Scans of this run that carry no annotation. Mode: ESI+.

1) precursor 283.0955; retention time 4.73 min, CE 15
Top	167.8994; 198.8899; 200.9771; 229.0564; 254.1948
High	132.9813; 146.0355; 159.0085; 160.0794; 187.8123; 194.0194; 195.0426; 228.7688

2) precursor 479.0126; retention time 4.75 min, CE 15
Top	152.9844; 177.0158; 303.0200
Mid	117.0086; 144.1194; 144.9954; 149.0264; 178.0213; 178.9885; 178.9941; 269.8743; 286.2646; 304.0220
Low	139.9039; 153.9892; 263.2171; 283.9186; 335.3025

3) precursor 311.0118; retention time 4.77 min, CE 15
Top	108.0233; 156.0409; 250.8438; 285.2955
High	108.0194; 110.8806; 139.8320; 141.0223; 154.0245; 173.0448; 175.9689; 208.0332; 217.9795; 240.0161; 246.0451; 265.1173; 286.0074; 293.1143

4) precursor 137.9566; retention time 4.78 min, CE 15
Top	120.0194
High	127.3693
Mid	106.0585

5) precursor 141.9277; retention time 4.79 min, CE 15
Top	123.9944

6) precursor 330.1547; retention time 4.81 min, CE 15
Top	144.0708; 253.0876; 330.1516
High	136.0248; 148.0893; 183.0274; 197.1786; 212.8201; 218.8569; 222.7881; 225.8881; 252.0985; 267.7631; 314.0720
Mid	204.0168; 280.8343; 311.1744; 325.3274

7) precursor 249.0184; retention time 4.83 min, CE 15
Top	120.0528; 128.0326; 141.0354; 161.0209; 203.0648; 204.0658; 205.2104; 215.0220; 233.1752
High	103.0314; 123.0511; 134.0013; 142.0465; 149.8757; 151.0747; 168.8812; 170.9468; 177.0840

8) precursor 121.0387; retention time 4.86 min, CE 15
Top	100.7289; 116.8315

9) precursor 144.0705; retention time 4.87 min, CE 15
Top	115.0408; 123.9338

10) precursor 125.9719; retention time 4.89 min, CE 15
Top	108.2479
High	103.2110; 104.6922; 106.9488; 107.7213; 109.7861; 119.4730; 120.7399

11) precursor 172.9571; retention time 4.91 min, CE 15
Top	105.0445; 106.0559; 138.0188; 146.0507; 159.0549

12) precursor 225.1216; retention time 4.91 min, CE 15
Top	140.9559; 152.1340; 153.1168; 154.0408; 164.0547; 173.1100; 177.0732; 180.0549; 225.1208
High	100.9199; 122.9507; 210.1004; 216.1428

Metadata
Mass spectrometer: Waters SYNAPT G2-S
